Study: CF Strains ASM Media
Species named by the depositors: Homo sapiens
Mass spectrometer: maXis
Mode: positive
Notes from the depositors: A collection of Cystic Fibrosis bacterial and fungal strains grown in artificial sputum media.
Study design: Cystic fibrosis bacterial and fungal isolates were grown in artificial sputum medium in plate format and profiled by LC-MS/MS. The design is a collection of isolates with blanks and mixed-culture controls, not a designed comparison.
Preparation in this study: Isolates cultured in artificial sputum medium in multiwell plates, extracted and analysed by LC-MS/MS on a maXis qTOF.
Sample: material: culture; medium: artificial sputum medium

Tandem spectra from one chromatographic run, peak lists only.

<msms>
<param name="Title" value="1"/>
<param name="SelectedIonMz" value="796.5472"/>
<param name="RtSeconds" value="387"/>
<moz>140.0755 142.9485 156.9908 161.1324 184.0754 219.1106 302.0300 335.2419 398.1283 413.1410 454.1689 461.3480 484.1672 497.1609 536.3728 539.0417 573.1973 581.3979 595.2791 657.5800 682.3118 708.7432 718.0079 731.0473 772.2943 787.5829 793.4962 796.5534</moz>
<intensity>22 18 19 20 18 19 18 18 15 21 21 22 24 19 18 16 22 16 28 17 17 19 19 16 19 22 17 100</intensity>
</msms>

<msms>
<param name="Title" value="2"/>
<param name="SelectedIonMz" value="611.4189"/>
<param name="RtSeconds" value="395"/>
<moz>85.9633 110.0543 159.0347 173.7992 242.2943 248.1181 271.9511 276.0411 282.2791 283.2852 298.0323 298.2165 299.2170 309.1988 314.2098 315.2170 316.2031 316.2244 317.0250 318.9746 320.2077 338.2256 410.1401 440.2922 441.3105 449.1950 465.2884 485.0596</moz>
<intensity>13 8 10 10 8 8 11 8 24 11 9 98 19 9 100 16 8 16 8 9 10 11 8 8 9 8 8 8</intensity>
</msms>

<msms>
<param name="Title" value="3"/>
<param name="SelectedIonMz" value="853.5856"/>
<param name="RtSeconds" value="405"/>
<moz>86.0979 117.0932 176.0338 176.1419 184.0726 185.9898 241.0550 284.1349 295.2316 299.2585 340.2794 497.2091 521.1059 523.8094 551.9758 585.0986 597.3172 652.5577 665.2528 683.4642 684.4572 792.9802 794.5932 795.6077 808.0032 811.0790 814.0879 853.5851</moz>
<intensity>15 12 12 9 10 9 11 11 13 12 11 14 11 14 9 9 9 9 11 13 10 9 9 10 27 9 11 100</intensity>
</msms>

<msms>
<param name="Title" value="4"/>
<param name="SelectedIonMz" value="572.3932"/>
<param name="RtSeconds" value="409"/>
<moz>117.9593 130.0667 162.0494 209.0908 227.0790 232.1302 239.1360 260.1624 260.2023 261.1674 262.1701 263.0592 272.2042 277.1650 284.2923 286.2094 286.9766 290.0932 297.2604 309.0902 316.2112 325.1387 337.2828 342.1962 389.2535 391.2602 533.3196 549.1817</moz>
<intensity>8 6 6 10 8 7 8 100 8 13 7 7 9 6 7 6 6 8 6 6 6 7 7 7 8 6 7 6</intensity>
</msms>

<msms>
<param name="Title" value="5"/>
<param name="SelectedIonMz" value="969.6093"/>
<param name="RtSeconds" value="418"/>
<moz>145.8579 187.1003 189.1479 191.1599 233.1249 248.0932 277.1255 319.2339 321.2295 349.1891 350.1518 357.1835 360.2708 462.2192 494.0054 503.2559 510.3218 612.2961 669.9374 672.4351 672.9352 673.3755 673.4974 674.3804 675.3799 676.3899 693.1387 696.3651</moz>
<intensity>9 11 12 14 10 10 11 9 11 8 11 12 11 12 11 9 11 11 8 11 9 100 9 52 33 9 10 8</intensity>
</msms>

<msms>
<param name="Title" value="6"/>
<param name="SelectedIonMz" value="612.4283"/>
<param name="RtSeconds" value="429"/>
<moz>111.0429 315.1579 315.1898 316.2263 317.2084 318.2119 319.2260 320.2540 321.2391 322.2423</moz>
<intensity>6 7 4 13 100 20 5 5 12 5</intensity>
</msms>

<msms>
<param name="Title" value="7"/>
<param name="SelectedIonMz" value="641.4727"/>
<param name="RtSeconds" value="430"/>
<moz>105.0696 164.9242 195.0991 206.1094 212.0823 228.1979 238.2548 242.2819 245.0373 253.2704 264.2697 270.1871 279.2308 294.7401 296.1957 299.1624 319.2268 340.2299 341.2042 343.2221 343.2710 344.2248 344.2798 347.2379 355.0415 438.1467 544.2368 602.0979</moz>
<intensity>16 12 14 16 11 15 13 19 12 11 13 12 12 15 11 11 12 12 25 100 12 25 16 14 11 12 13 15</intensity>
</msms>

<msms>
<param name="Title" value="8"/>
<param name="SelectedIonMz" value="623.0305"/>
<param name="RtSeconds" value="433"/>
<moz>80.0565 144.0701 194.1148 227.9908 288.9402 289.9547 290.0021 309.9509 321.2384 321.3080 322.2449 331.9622 335.2127 353.9613 371.9626 400.2451 416.9802 417.1588 455.9937 477.9902 488.8322 489.2234 538.0221 540.0037 558.0184 573.3589 619.4011 623.0364</moz>
<intensity>17 15 18 19 16 19 18 17 70 17 26 33 19 19 17 18 20 16 28 47 19 18 16 83 35 16 16 100</intensity>
</msms>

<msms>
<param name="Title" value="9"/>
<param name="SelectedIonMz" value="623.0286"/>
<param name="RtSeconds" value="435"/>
<moz>111.0555 204.9780 212.1692 231.7429 289.9377 291.9382 317.2110 319.2241 321.2395 326.2482 351.9495 352.0216 372.1504 375.4171 392.2481 393.9647 393.9917 415.9732 420.3478 438.9252 440.4091 475.9928 477.9911 484.1495 540.0084 620.3713 621.4198 623.0289</moz>
<intensity>24 19 20 19 21 30 18 19 52 47 19 19 19 18 19 24 22 40 22 23 18 31 75 19 100 22 23 80</intensity>
</msms>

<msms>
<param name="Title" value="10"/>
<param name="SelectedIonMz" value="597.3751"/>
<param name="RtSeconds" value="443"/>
<moz>286.1770 301.1417 302.1473 319.2251 319.2707 320.2272 595.3788</moz>
<intensity>6 13 4 100 4 15 10</intensity>
</msms>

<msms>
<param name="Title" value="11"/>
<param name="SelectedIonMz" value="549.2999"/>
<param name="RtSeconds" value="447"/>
<moz>83.0089 89.0556 104.9911 116.9920 139.0726 142.9413 151.0993 152.0587 195.1324 234.1183 247.2177 250.1607 253.0631 280.0052 291.2286 319.2225 320.1828 351.1492 371.2036 374.3470 377.2293 379.1694 380.1722 381.1719 382.1593 382.2379 547.3201 549.2965</moz>
<intensity>9 9 17 8 8 9 9 11 8 9 10 15 9 10 9 17 9 8 8 11 9 100 22 8 8 9 9 18</intensity>
</msms>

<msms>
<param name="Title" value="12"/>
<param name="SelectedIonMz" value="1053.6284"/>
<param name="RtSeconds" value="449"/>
<moz>188.1050 229.9338 288.9096 338.2731 350.2597 355.0828 374.1279 379.1707 381.1584 386.3609 428.9541 441.1645 517.2788 523.3139 529.3154 531.9896 541.4390 548.0414 549.3017 550.3035 551.3034 552.3030 554.1733 597.2496 644.0399 651.2334 749.2011 830.4991</moz>
<intensity>8 10 11 12 8 13 12 15 9 8 10 12 9 10 9 10 12 11 100 31 21 12 10 12 8 9 8 9</intensity>
</msms>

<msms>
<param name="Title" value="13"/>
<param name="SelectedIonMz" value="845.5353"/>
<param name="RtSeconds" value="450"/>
<moz>86.0998 184.0749 197.1341 285.1748 352.1373 352.2847 379.1694 380.1790 393.2291 427.8721 470.8752 483.1572 494.3988 512.3132 527.3150 528.3510 533.4854 538.2988 549.0891 549.2985 550.3063 551.2944 617.2051 661.6096 664.6177 667.5985 771.1951 808.0043</moz>
<intensity>15 95 12 11 11 14 38 19 12 16 13 11 12 13 16 15 13 12 13 100 58 13 11 18 11 13 11 17</intensity>
</msms>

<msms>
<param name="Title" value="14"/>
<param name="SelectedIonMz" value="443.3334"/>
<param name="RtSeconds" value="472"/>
<moz>107.0822 116.0543 121.0997 144.1083 163.1116 189.0276 192.9257 196.1390 208.1119 213.1403 233.1097 234.1215 277.2083 281.1441 301.1806 316.1974 326.0788 340.3221 340.3750 341.3255 344.2477 355.1839 371.1924 383.9890 399.2355 424.3250 435.0897 443.3331</moz>
<intensity>11 12 12 13 12 9 10 13 13 15 11 10 12 12 12 10 10 30 12 9 10 9 9 11 10 14 11 100</intensity>
</msms>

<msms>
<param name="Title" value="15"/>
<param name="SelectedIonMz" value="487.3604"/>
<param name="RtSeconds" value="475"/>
<moz>95.0472 107.0821 108.0800 112.1095 114.0946 121.0997 153.0899 173.0975 197.0642 198.0253 209.1282 211.1886 226.1724 235.1200 251.1048 256.2591 273.0996 295.3170 296.2230 343.2210 385.2636 386.0326 410.3615 424.3061 424.3347 425.4287 463.2495 487.3594</moz>
<intensity>10 14 11 8 8 11 10 10 10 9 8 11 8 11 10 8 11 8 9 10 11 10 10 9 10 7 8 100</intensity>
</msms>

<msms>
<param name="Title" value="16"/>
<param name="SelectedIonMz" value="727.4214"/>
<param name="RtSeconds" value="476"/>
<moz>82.9528 140.9637 180.1440 184.0771 262.1444 315.1058 323.2490 326.8220 344.2264 369.1536 374.2853 377.2678 393.2327 426.2223 431.2766 431.3217 432.3158 435.2997 459.2705 543.4921 566.1747 577.4640 590.5205 591.5499 611.0076 685.4183 691.3757 727.4232</moz>
<intensity>21 16 18 61 17 30 16 17 22 17 17 52 16 18 16 18 21 15 15 17 17 15 23 15 17 19 18 100</intensity>
</msms>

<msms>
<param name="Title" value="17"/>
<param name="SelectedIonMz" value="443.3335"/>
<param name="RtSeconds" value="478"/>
<moz>120.9159 132.0739 142.9531 182.9551 184.0699 185.1719 219.0397 220.0588 233.0822 236.7994 255.0957 257.8111 261.1348 284.2622 312.2998 328.2718 330.6966 341.1930 343.2266 347.1376 364.2886 368.3329 400.1373 441.2267 441.2717 441.3311 441.3862 443.3331</moz>
<intensity>8 9 13 11 9 13 12 12 8 11 10 14 9 12 8 14 10 10 11 11 8 8 10 11 9 9 9 100</intensity>
</msms>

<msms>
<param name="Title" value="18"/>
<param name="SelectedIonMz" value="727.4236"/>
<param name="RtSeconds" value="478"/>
<moz>129.0620 139.0608 145.0860 146.9811 159.0647 184.0713 194.0813 194.1561 245.0994 311.2538 315.1039 343.2303 349.2301 358.1419 371.9814 375.6903 377.2658 378.2692 403.3327 435.3036 483.2441 531.2733 581.3656 582.3738 583.3793 589.5179 614.2204 727.4216</moz>
<intensity>14 11 14 14 12 39 11 11 12 13 30 14 13 10 11 11 29 17 11 26 10 16 27 12 12 14 11 100</intensity>
</msms>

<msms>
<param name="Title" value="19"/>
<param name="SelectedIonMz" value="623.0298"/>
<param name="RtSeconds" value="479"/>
<moz>115.0862 125.9890 147.9999 151.1678 237.2463 242.2974 249.1713 254.9255 269.9258 289.9444 321.2369 333.1558 353.9548 356.9505 393.9720 413.9821 415.9707 416.9799 475.9974 477.9906 479.0106 483.4105 540.0062 558.0186 598.0221 620.4312 620.9193 623.0328</moz>
<intensity>18 16 18 18 16 16 17 15 16 19 22 16 19 16 18 29 17 15 28 39 18 17 59 28 17 25 17 100</intensity>
</msms>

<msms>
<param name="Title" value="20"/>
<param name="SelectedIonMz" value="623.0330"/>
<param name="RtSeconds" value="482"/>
<moz>115.0863 173.0192 264.2713 276.9370 280.1452 289.9480 292.2951 307.2307 325.2646 329.9491 331.7317 331.9538 333.1960 351.9722 352.9473 377.2684 393.9759 394.9734 414.9693 457.9879 467.4050 477.9906 496.0334 538.2897 540.0049 558.0101 620.8801 623.0329</moz>
<intensity>28 23 25 29 25 36 24 22 24 22 23 37 26 23 26 29 24 23 23 23 25 25 26 22 92 24 29 100</intensity>
</msms>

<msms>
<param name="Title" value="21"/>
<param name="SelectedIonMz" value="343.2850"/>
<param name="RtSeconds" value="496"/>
<moz>84.0901 97.1073 107.8612 111.0807 112.1202 137.0989 149.1316 152.1569 160.0719 163.1447 184.0756 194.1176 202.8463 207.1868 241.2343 242.8363 248.7231 256.9600 264.2636 307.2134 307.2552 325.2791 326.2154 327.3401 328.1283 340.2652 341.2271 343.2836</moz>
<intensity>37 38 41 22 27 20 43 31 19 25 36 35 25 24 22 26 30 23 23 23 32 36 28 41 27 29 23 100</intensity>
</msms>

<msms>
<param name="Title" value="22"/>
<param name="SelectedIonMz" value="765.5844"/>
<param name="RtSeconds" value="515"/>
<moz>184.0737 379.2801 409.2919 410.2948 411.2946 413.2674</moz>
<intensity>24 6 100 35 8 6</intensity>
</msms>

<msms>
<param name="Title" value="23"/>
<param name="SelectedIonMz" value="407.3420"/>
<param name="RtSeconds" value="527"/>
<moz>82.0699 86.1016 109.0993 112.1349 117.0781 121.1085 124.9982 126.9884 133.0834 149.0260 153.0236 182.0871 183.1220 184.0726 189.0046 195.0873 195.1603 199.0787 209.1082 242.2789 257.0108 257.9805 259.0800 264.2673 360.3237 366.7784 367.0373 407.3428</moz>
<intensity>7 7 9 6 8 6 9 6 7 14 5 15 6 20 6 5 6 6 6 6 5 5 5 5 6 6 7 100</intensity>
</msms>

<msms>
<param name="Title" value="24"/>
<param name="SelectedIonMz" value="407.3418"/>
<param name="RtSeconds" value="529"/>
<moz>86.0950 93.0712 98.9825 109.1033 120.0787 125.0033 131.0001 131.0548 140.9839 142.0728 144.1440 170.9752 182.0835 184.0738 189.0084 195.2324 196.0943 207.0865 209.1052 212.0938 222.8514 231.1199 264.2675 273.0931 284.1551 338.2840 380.0995 407.3398</moz>
<intensity>4 3 4 4 8 4 5 6 5 4 3 5 19 11 7 5 4 4 5 4 4 5 7 4 4 4 4 100</intensity>
</msms>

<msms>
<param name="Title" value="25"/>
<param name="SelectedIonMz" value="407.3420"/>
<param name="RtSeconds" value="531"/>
<moz>86.0980 97.0754 121.0976 125.0004 149.1389 176.0656 177.0056 182.0853 184.0735 184.9991 185.0792 189.1289 190.9759 191.1380 195.0907 196.0890 198.0144 232.1094 248.1215 250.1830 251.1492 264.2700 273.2478 293.2917 390.3569 405.2472 405.3568 407.3409</moz>
<intensity>8 6 6 7 5 7 6 10 14 5 5 7 5 5 5 5 6 5 6 6 5 10 5 5 8 5 5 100</intensity>
</msms>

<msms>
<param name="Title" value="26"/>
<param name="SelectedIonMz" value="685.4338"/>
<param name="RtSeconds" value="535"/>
<moz>86.0518 127.1452 133.0833 172.0529 184.0725 206.0835 230.1507 265.2562 289.0682 289.2203 299.3066 313.2314 319.2230 327.0771 389.1633 427.2304 427.2962 471.0818 497.2976 519.2424 551.3267 552.3179 553.3364 574.4441 589.4919 628.5953 629.3730 685.4354</moz>
<intensity>7 5 5 4 7 5 5 5 4 5 5 4 5 5 5 5 4 4 5 5 10 6 5 5 5 5 4 100</intensity>
</msms>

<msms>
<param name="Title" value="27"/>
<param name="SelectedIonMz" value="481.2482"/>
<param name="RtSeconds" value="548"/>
<moz>154.0335 173.1552 187.0488 199.0535 211.0820 223.1247 228.0509 228.2281 247.0861 251.1806 253.8815 272.2432 275.0761 280.0487 283.2580 298.1320 308.3363 327.1603 347.2011 367.2926 393.2844 425.1885 426.1735 478.3543 478.4021 478.5065 479.3203 481.2466</moz>
<intensity>12 12 12 10 12 11 13 20 12 13 15 10 19 10 14 12 11 9 12 17 11 22 12 12 14 10 10 100</intensity>
</msms>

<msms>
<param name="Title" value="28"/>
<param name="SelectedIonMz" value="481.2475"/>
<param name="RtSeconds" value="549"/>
<moz>95.0841 97.0637 105.0717 109.1034 124.1152 135.8866 153.0630 155.0689 171.1001 180.0416 180.1083 193.1798 196.0054 202.1009 211.1339 221.8793 227.0463 261.9741 270.3147 275.0795 287.1487 294.2797 309.2584 355.3001 425.1841 426.1838 426.2577 481.2477</moz>
<intensity>13 12 12 14 11 11 15 11 11 13 12 11 11 11 14 12 14 11 11 11 11 12 22 12 18 23 15 100</intensity>
</msms>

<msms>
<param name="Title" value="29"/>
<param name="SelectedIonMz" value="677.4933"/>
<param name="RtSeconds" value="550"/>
<moz>79.0406 79.0600 108.0904 117.0895 137.1058 175.1376 233.1726 235.1995 262.1962 313.2810 319.2226 321.1354 341.2999 381.2893 391.3825 433.1804 489.3290 494.3282 551.3220 552.3271 577.5190 579.5383 607.3931 608.4042 640.6343 663.4528 664.4566 675.5265</moz>
<intensity>13 15 16 29 19 28 31 19 18 13 13 13 14 15 13 13 14 13 17 19 18 14 65 13 13 100 29 15</intensity>
</msms>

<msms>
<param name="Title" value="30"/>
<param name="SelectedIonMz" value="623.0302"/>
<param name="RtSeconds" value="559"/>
<moz>124.9360 184.0740 212.9141 213.1143 221.1013 224.0878 250.9113 264.2672 265.1788 265.2714 266.2708 274.9327 282.2796 289.9921 291.1950 369.3069 393.9718 395.9736 445.6771 455.9824 475.9917 477.9899 539.9999 558.0255 591.4007 619.4757 621.3583 623.0305</moz>
<intensity>13 13 14 19 15 13 14 100 16 18 15 15 20 17 13 14 20 18 15 17 19 20 52 15 15 15 15 59</intensity>
</msms>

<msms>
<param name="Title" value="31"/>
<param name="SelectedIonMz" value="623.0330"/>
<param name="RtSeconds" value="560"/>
<moz>141.0653 184.0722 247.2955 252.2697 264.2677 265.2692 265.3340 266.2805 274.9383 282.2782 290.1815 290.9202 313.2764 333.9438 369.3144 393.9706 406.6695 413.9767 455.9727 477.9912 491.2833 540.0061 558.0237 559.1448 561.3939 620.3771 621.4100 623.0323</moz>
<intensity>19 18 19 43 56 43 20 18 23 20 21 27 22 24 20 25 18 26 22 45 18 77 41 21 18 22 31 100</intensity>
</msms>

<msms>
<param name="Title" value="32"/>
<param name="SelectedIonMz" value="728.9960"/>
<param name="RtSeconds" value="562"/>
<moz>175.1366 184.0730 185.0791 186.1228 215.1457 339.2891 590.5303 591.5392 592.5542 685.4337 686.4318 686.5021 718.0237 725.6609 728.9980</moz>
<intensity>5 100 8 15 7 5 5 12 5 46 22 5 4 4 4</intensity>
</msms>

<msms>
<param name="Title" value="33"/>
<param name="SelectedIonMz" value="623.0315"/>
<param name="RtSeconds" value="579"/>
<moz>168.0002 185.9472 235.1324 252.2638 264.2676 265.2740 282.2782 287.9553 290.9236 307.9453 331.9529 393.9681 413.9720 415.9687 435.9859 455.9874 475.9888 477.9862 496.0059 540.0063 541.0160 558.0176 559.0239 619.5058 620.3770 620.5293 621.3938 623.0337</moz>
<intensity>17 20 12 25 90 16 39 14 13 18 20 35 30 15 16 29 16 34 15 100 12 42 21 15 12 12 18 78</intensity>
</msms>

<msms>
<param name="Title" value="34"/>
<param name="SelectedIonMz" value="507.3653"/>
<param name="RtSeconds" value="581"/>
<moz>105.0738 111.0828 132.1018 133.0857 179.0694 181.0834 182.0905 195.0992 224.1264 251.0483 254.1349 254.2538 269.3025 313.0735 313.2802 313.3303 339.8692 341.3073 351.3880 364.3118 367.3116 372.3615 389.3952 443.6775 455.3770 489.3466 504.2978 507.3622</moz>
<intensity>10 11 17 8 9 9 9 18 9 8 8 12 8 8 10 8 9 11 9 11 12 8 8 11 9 9 8 100</intensity>
</msms>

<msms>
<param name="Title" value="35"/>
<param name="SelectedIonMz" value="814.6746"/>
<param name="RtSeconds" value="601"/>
<moz>104.1304 111.1204 121.1046 184.0731 184.2130 207.9918 264.2688 265.2678 348.9178 616.6045 617.6055 619.6199 634.6161 635.6105 796.6738</moz>
<intensity>5 4 5 100 5 5 23 6 4 7 5 5 13 4 5</intensity>
</msms>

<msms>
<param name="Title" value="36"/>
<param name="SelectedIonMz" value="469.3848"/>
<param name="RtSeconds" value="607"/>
<moz>81.0752 105.0350 106.0520 109.1096 111.1162 175.1040 177.1115 179.1092 184.1698 198.1485 236.2431 240.2687 270.3243 275.1039 285.2351 288.1992 313.0029 324.6767 329.9850 339.2609 341.2189 424.2284 426.1056 427.2947 450.4188 464.6625 466.3910 469.3855</moz>
<intensity>14 23 12 13 12 11 10 16 12 15 12 13 14 11 12 13 11 12 12 10 14 10 17 23 13 13 11 100</intensity>
</msms>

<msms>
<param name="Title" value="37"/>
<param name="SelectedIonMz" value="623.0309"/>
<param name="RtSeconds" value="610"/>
<moz>82.9437 86.0388 116.0821 218.9485 252.2696 260.1688 264.2680 265.2717 268.2984 282.2816 292.9237 300.2854 309.9576 311.9380 324.2253 325.2283 335.2197 387.3185 395.9611 477.9886 490.2963 494.0101 540.0078 540.9932 558.0191 620.3806 621.4020 623.0289</moz>
<intensity>11 11 11 11 17 13 93 26 13 23 11 16 12 11 12 11 12 12 14 21 13 12 77 15 18 17 15 100</intensity>
</msms>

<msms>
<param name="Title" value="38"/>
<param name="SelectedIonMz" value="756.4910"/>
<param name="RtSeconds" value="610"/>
<moz>87.0437 109.9354 146.0932 157.1249 167.0857 175.1355 183.0196 183.9351 184.0736 200.1219 203.1260 229.1343 243.1551 258.1554 261.1660 264.2050 287.1787 291.2170 302.2024 333.8526 445.2779 515.3226 588.4005 649.4042 698.4995 753.5784 754.5911 754.7047</moz>
<intensity>13 5 5 8 5 12 5 5 100 10 8 5 5 9 8 5 5 5 5 5 5 7 6 5 5 5 7 7</intensity>
</msms>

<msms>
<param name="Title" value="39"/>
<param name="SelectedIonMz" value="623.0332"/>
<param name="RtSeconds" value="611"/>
<moz>173.1420 236.9127 248.2496 252.2634 264.0242 264.2683 265.2703 282.2763 283.2782 312.2929 314.9825 332.9345 348.7359 351.2722 413.9832 525.4577 531.2332 558.0170 567.3248 568.3054 589.5067 604.6003 606.6816 620.4538 620.8499 621.3747 621.4606 623.0258</moz>
<intensity>12 11 11 14 13 100 19 17 12 10 13 12 14 12 11 11 14 10 11 14 12 30 12 14 11 36 18 68</intensity>
</msms>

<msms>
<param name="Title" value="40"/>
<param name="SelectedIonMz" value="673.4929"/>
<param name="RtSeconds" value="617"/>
<moz>80.9536 94.0731 111.0807 111.1205 157.1213 175.1358 215.1592 253.1251 261.1672 280.3016 286.1795 320.0980 331.1816 331.2488 335.2177 338.1929 389.2541 391.2423 513.4254 575.4971 610.3943 629.3655 669.9377 670.4673 670.4988 670.5399 671.4890 673.5007</moz>
<intensity>11 12 11 11 16 10 13 9 11 11 10 9 9 9 15 9 9 12 9 9 11 9 13 13 12 10 43 100</intensity>
</msms>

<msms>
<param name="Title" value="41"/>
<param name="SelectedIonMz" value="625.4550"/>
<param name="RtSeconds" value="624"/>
<moz>136.1183 208.9184 214.0233 236.2485 264.2695 265.2676 265.3080 268.9859 269.1660 277.2312 282.2771 290.9301 356.7026 358.3263 361.2114 362.2154 393.9639 415.9672 455.9821 456.9883 473.4924 541.0080 558.0182 581.3652 582.3791 622.0258 623.0364 625.4543</moz>
<intensity>12 12 14 13 41 35 12 12 49 12 24 14 12 13 15 12 17 17 18 12 13 20 12 14 30 100 42 52</intensity>
</msms>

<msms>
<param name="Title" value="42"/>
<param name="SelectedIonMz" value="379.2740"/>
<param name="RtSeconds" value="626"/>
<moz>134.0989 164.0016 167.0652 169.0779 182.0876 183.0951 184.0782 188.0750 196.0980 197.0783 206.0821 208.1017 211.0889 220.0973 224.0910 225.1260 233.1006 234.1306 236.1332 236.1637 261.1093 301.2668 339.2866 359.2415 361.2668 376.3806 377.3619 379.2746</moz>
<intensity>16 13 11 22 15 12 11 13 17 12 28 14 12 11 13 12 13 13 14 18 13 13 12 11 15 13 11 100</intensity>
</msms>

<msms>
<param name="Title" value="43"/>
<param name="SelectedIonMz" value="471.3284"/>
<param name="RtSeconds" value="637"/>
<moz>113.0947 143.1316 159.0705 173.0898 193.1937 242.2976 256.0239 258.9969 260.1630 267.7975 280.2982 288.1973 290.1985 294.1707 297.2848 301.7951 311.1595 330.2417 381.7993 398.2949 401.2241 415.3177 427.3337 435.2226 468.4715 469.3323 469.3630 471.3297</moz>
<intensity>14 21 13 19 14 12 18 11 100 10 10 17 11 18 12 16 10 13 14 12 14 10 16 12 12 26 12 43</intensity>
</msms>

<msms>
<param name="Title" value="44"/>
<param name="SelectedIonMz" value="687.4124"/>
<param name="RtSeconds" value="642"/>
<moz>97.0988 142.9460 177.1399 184.0753 205.1087 207.2180 259.8802 312.2611 319.2194 320.1648 392.3146 399.2589 409.3069 418.2430 450.2286 524.5784 549.4968 569.3089 615.5042 619.3942 621.4589 640.8550 648.2889 670.4102 670.5337 674.8852 683.5367 687.4144</moz>
<intensity>12 8 10 10 18 10 9 8 10 10 9 9 9 9 11 13 14 9 11 9 8 8 9 8 9 9 10 100</intensity>
</msms>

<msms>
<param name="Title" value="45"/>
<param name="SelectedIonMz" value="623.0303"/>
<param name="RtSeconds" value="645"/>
<moz>91.0552 151.8602 218.9045 264.2714 268.3022 282.2754 283.2742 311.2610 333.9218 336.9545 340.3492 349.2410 363.2993 393.9704 427.0541 458.0318 475.9818 477.9955 512.2905 540.0087 540.0565 558.0151 619.5907 620.3707 620.4251 620.5939 621.0927 623.0280</moz>
<intensity>15 16 16 100 16 18 14 15 16 17 24 16 15 16 17 16 21 15 18 58 15 22 16 18 24 22 14 61</intensity>
</msms>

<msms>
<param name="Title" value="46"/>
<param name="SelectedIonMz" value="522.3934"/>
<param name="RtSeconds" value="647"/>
<moz>86.0961 98.9924 141.8787 172.0714 173.1448 192.1369 201.1230 208.1350 221.1131 234.9161 240.2709 241.0738 242.1646 243.1741 253.0998 256.2690 259.0609 260.1129 260.1650 261.1650 264.2647 266.2871 268.2662 280.2641 305.1403 401.4034 478.4413 480.7964</moz>
<intensity>6 6 6 7 5 5 8 6 6 5 12 5 5 5 6 5 5 5 100 16 6 5 6 7 6 6 7 6</intensity>
</msms>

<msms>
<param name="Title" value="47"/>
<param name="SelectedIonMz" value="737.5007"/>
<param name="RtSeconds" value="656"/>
<moz>86.0943 120.9682 124.9893 125.1049 177.1223 184.0721 184.1116 185.0750 247.2518 254.0779 313.1896 346.2092 348.1685 352.7831 363.2958 368.3525 430.7307 495.2746 551.3322 553.3925 567.3182 623.3844 624.3857 675.5164 701.5908 734.5613 735.4554 737.4922</moz>
<intensity>15 13 14 16 16 100 15 14 14 15 13 15 17 16 14 14 13 14 15 15 15 16 14 16 14 18 33 18</intensity>
</msms>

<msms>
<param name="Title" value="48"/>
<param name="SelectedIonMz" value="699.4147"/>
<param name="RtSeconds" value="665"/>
<moz>85.0994 95.0861 97.1029 117.0911 147.1188 162.9088 184.0743 203.1289 253.1379 264.2680 265.2754 267.9670 315.2159 414.2452 455.0806 465.3492 491.2354 519.3251 559.3006 576.5245 578.3732 622.3576 645.0047 645.4036 681.4611 690.1129 690.8912 699.4140</moz>
<intensity>1 1 1 2 1 2 8 1 1 3 1 1 1 1 2 1 1 1 1 1 1 1 1 1 1 1 1 100</intensity>
</msms>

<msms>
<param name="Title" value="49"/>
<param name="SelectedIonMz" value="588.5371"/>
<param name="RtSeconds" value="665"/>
<moz>117.0911 123.0414 258.2299 260.2399 261.2189 264.2605 275.2033 292.1968 292.2987 295.1844 332.2245 353.6538 417.2527 432.2919 435.1691 451.2932 457.7944 459.2970 497.0505 510.4887 531.2432 566.3935 585.3547 585.4218 585.5109 585.5856 586.5309 588.5424</moz>
<intensity>10 8 9 10 10 8 12 10 10 9 8 8 11 10 13 9 13 12 13 9 10 12 11 12 13 8 8 100</intensity>
</msms>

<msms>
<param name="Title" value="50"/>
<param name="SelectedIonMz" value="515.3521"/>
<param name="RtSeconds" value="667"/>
<moz>134.1773 135.1161 156.1353 215.7866 242.1059 258.1436 260.1628 260.9875 283.2641 293.9935 318.8295 325.8028 336.8163 355.1056 363.7924 380.3171 387.3622 457.8835 465.0189 469.3047 470.3236 476.4131 507.7570 512.3406 512.5085 512.5407 513.4127 515.3544</moz>
<intensity>14 10 10 11 9 9 11 9 16 13 13 9 10 11 10 10 10 12 9 12 16 10 12 13 20 12 16 100</intensity>
</msms>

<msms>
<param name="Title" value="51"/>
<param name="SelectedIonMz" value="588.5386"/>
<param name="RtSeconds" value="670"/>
<moz>87.0468 109.0972 128.1447 133.1155 145.0884 149.1534 161.1273 181.0780 205.1973 261.1704 283.2914 290.1647 292.1931 292.2305 302.1958 310.3430 319.1488 325.3165 402.2600 409.2673 425.4004 461.3351 474.8651 585.5095 585.7341 586.3356 586.5426 588.5381</moz>
<intensity>21 20 18 19 18 22 23 19 16 17 17 26 20 23 22 18 16 21 16 22 21 17 18 19 21 28 18 100</intensity>
</msms>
